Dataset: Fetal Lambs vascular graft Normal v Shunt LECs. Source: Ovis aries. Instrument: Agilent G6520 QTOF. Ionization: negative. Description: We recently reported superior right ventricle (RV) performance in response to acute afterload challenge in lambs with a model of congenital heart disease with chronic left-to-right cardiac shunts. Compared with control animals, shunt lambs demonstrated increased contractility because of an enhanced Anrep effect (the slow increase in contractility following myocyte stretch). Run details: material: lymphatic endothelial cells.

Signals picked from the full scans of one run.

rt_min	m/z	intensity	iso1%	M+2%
0.17	181.003	9.4e2	-	-
0.17	406.977	8.5e2	-	-
0.18	278.942	1.5e3	-	-
0.18	432.900	9.4e2	-	-
0.20	434.881	1.0e3	-	-
0.20	258.923	1.0e3	-	-
0.20	297.151	9.3e2	-	-
0.22	235.179	1.0e3	-	-
0.22	546.965	8.3e2	-	-
0.25	258.920	8.2e2	-	-
0.32	285.100	1.4e3	-	-
0.33	445.194	1.0e3	-	-
0.33	196.879	1.0e3	-	-
0.33	323.011	9.7e2	-	-
0.35	223.020	9.0e2	-	-
0.35	317.084	8.0e2	-	-
0.37	438.853	1.3e3	-	-
0.37	446.890	1.1e3	-	-
0.37	297.242	9.3e2	-	-
0.37	442.930	9.0e2	-	-
0.37	486.949	8.6e2	-	-
0.38	286.971	8.2e2	-	-
0.40	277.207	9.7e2	-	-
0.40	468.895	8.0e2	-	-
0.42	440.854	1.0e3	-	-
0.43	436.861	1.4e3	26	-
0.43	285.101	1.3e3	-	-
0.43	406.864	1.3e3	-	-
0.43	181.002	1.2e3	-	-
0.43	484.939	9.7e2	-	-
0.47	254.903	1.5e3	-	-
0.47	445.189	1.3e3	-	-
0.47	177.042	1.0e3	-	-
0.47	230.986	9.1e2	-	-
0.48	365.016	9.6e2	-	-
0.50	171.102	1.0e3	-	-
0.52	165.001	1.1e3	-	-
0.52	269.244	9.4e2	-	-
0.52	297.241	8.7e2	-	-
0.53	243.966	1.3e3	-	-
0.53	342.963	1.0e3	-	-
0.55	339.199	1.2e3	-	-
0.55	424.840	1.0e3	-	-
0.55	186.967	9.6e2	-	-
0.55	174.954	8.9e2	-	-
0.55	430.909	8.6e2	-	-
0.55	460.907	8.1e2	-	-
0.57	496.887	8.4e2	-	-
0.57	344.966	8.1e2	-	-
0.58	486.943	9.9e2	-	-
0.58	223.021	8.4e2	-	-
0.60	158.918	1.0e3	-	-
0.60	222.024	8.5e2	-	-
0.60	317.080	8.1e2	-	-
0.62	184.961	1.1e3	-	-
0.62	363.007	8.7e2	-	-
0.62	422.855	8.6e2	-	-
0.63	468.891	8.3e2	-	-
0.63	445.249	8.0e2	-	-
0.67	436.862	1.5e3	-	-
0.67	250.021	8.7e2	-	-
0.67	442.938	8.3e2	-	-
0.68	253.026	1.0e3	-	-
0.68	434.881	9.6e2	-	-
0.70	258.918	1.0e3	-	-
0.70	396.217	9.3e2	-	-
0.70	484.941	8.8e2	-	-
0.72	319.228	1.4e3	-	-
0.72	434.890	1.2e3	-	-
0.72	256.898	1.1e3	-	-
0.72	277.197	1.1e3	-	-
0.72	354.852	9.0e2	-	-
0.73	412.841	1.2e3	-	-
0.73	269.247	1.0e3	-	-
0.75	432.899	9.0e2	-	-
0.77	254.900	1.6e3	-	-
0.77	208.011	8.2e2	-	-
0.78	420.872	9.6e2	-	-
0.80	342.961	9.0e2	-	-
0.82	984.995	1.2e3	-	-
0.82	280.941	9.8e2	-	-
0.83	165.002	1.3e3	-	-
0.83	297.151	9.5e2	-	-
0.85	412.850	1.3e3	-	-
0.85	317.084	8.5e2	-	-
0.87	208.068	1.4e3	-	-
0.88	297.245	1.1e3	-	-
0.88	194.932	9.8e2	-	-
0.88	161.003	9.1e2	-	-
0.90	235.179	1.2e3	-	-
0.90	227.950	9.8e2	-	-
0.90	174.958	9.2e2	-	-
0.90	220.924	9.0e2	-	-
0.92	352.849	8.5e2	-	-
0.92	194.985	8.5e2	-	-
0.92	292.887	8.4e2	-	-
0.93	208.934	8.0e2	-	-
0.95	218.924	1.5e3	-	-
0.95	406.864	9.7e2	-	-
0.95	468.894	9.5e2	-	-
